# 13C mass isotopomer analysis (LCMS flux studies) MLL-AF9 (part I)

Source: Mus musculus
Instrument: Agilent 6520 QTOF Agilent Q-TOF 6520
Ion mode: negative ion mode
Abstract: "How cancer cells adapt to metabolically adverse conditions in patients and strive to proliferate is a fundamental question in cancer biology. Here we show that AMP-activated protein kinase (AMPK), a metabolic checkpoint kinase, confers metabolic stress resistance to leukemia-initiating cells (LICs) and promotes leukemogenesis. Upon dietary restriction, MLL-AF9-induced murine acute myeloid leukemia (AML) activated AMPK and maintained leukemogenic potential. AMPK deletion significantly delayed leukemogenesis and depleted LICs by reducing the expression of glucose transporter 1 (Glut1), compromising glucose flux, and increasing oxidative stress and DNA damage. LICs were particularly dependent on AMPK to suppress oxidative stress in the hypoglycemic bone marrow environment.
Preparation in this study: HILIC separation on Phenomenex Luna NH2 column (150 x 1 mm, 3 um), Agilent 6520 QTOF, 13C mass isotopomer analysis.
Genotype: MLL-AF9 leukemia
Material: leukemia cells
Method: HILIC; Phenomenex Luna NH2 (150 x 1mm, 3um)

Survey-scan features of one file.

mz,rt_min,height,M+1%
569.395,2.40,2.6e3,-
826.538,2.40,2.6e3,-
251.029,2.40,2.0e3,-
380.975,2.40,1.5e3,-
844.627,2.42,3.3e3,61
586.366,2.42,2.5e3,46
756.501,2.42,1.6e3,-
776.557,2.42,1.4e3,-
279.057,2.42,1.2e3,-
781.544,2.42,1.2e3,-
842.625,2.43,4.5e3,-
590.363,2.43,4.0e3,46
588.374,2.43,3.7e3,28
277.058,2.43,3.1e3,-
497.255,2.43,2.7e3,-
806.562,2.43,2.5e3,-
783.509,2.43,1.8e3,-
614.398,2.43,1.5e3,-
792.562,2.43,1.4e3,-
538.256,2.43,1.3e3,-
708.446,2.43,1.1e3,-
374.138,2.43,1.1e3,-
675.495,2.45,3.7e3,47
782.516,2.45,3.5e3,51
673.479,2.45,2.9e3,-
670.424,2.45,2.3e3,46
821.621,2.45,1.7e3,-
804.398,2.45,1.2e3,-
848.652,2.47,3.8e3,79
305.081,2.47,3.5e3,-
812.542,2.47,2.5e3,-
742.535,2.48,3.2e3,55
648.467,2.48,2.3e3,54
642.424,2.48,2.2e3,51
699.495,2.48,1.5e3,-
600.232,2.48,1.2e3,-
702.536,2.50,4.1e3,46
111.019,2.50,2.3e3,-
834.564,2.50,2.3e3,-
832.560,2.50,1.8e3,-
674.486,2.50,1.4e3,-
810.537,2.52,4.5e3,-
808.534,2.52,4.2e3,-
784.514,2.52,2.9e3,-
633.487,2.52,2.7e3,45
618.392,2.52,1.7e3,-
230.985,2.52,1.4e3,-
259.921,2.52,1.3e3,-
778.563,2.52,1.3e3,-
766.524,2.52,1.2e3,68
653.300,2.53,4.1e3,45
232.923,2.53,3.9e3,-
349.240,2.53,2.3e3,-
572.383,2.53,1.7e3,-
756.513,2.53,1.3e3,-
634.486,2.53,1.2e3,-
335.224,2.55,3.1e3,28
819.625,2.55,2.0e3,-
786.528,2.55,1.4e3,-
363.254,2.55,1.2e3,-
882.522,2.55,1.2e3,-
567.281,2.57,1.9e3,-
780.557,2.57,1.8e3,61
797.551,2.57,1.5e3,-
798.529,2.57,1.3e3,-
809.534,2.58,2.3e3,-
443.235,2.58,2.0e3,-
368.976,2.58,1.9e3,-
439.273,2.58,1.9e3,-
257.924,2.58,1.8e3,-
766.531,2.58,1.3e3,-
854.549,2.58,1.2e3,-
768.549,2.60,2.9e3,-
425.257,2.60,2.6e3,-
469.282,2.60,1.2e3,-
504.270,2.62,4.3e3,29
506.287,2.62,1.9e3,-
619.427,2.62,1.3e3,-
411.239,2.63,2.1e3,-
217.033,2.63,2.0e3,-
835.541,2.63,1.8e3,-
852.557,2.63,1.6e3,57
836.568,2.65,2.1e3,-
250.143,2.65,1.9e3,-
815.492,2.65,1.8e3,-
684.437,2.67,3.7e3,48
812.535,2.67,2.3e3,-
710.457,2.67,2.1e3,54
850.641,2.67,1.5e3,-
708.485,2.67,1.3e3,-
349.205,2.68,3.2e3,-
417.209,2.68,2.4e3,-
786.520,2.68,2.0e3,-
837.558,2.68,1.4e3,-
838.552,2.68,1.2e3,-
497.259,2.68,1.2e3,-
811.536,2.70,2.1e3,-
785.518,2.70,1.8e3,-
730.549,2.70,1.3e3,-
330.918,2.72,2.5e3,-
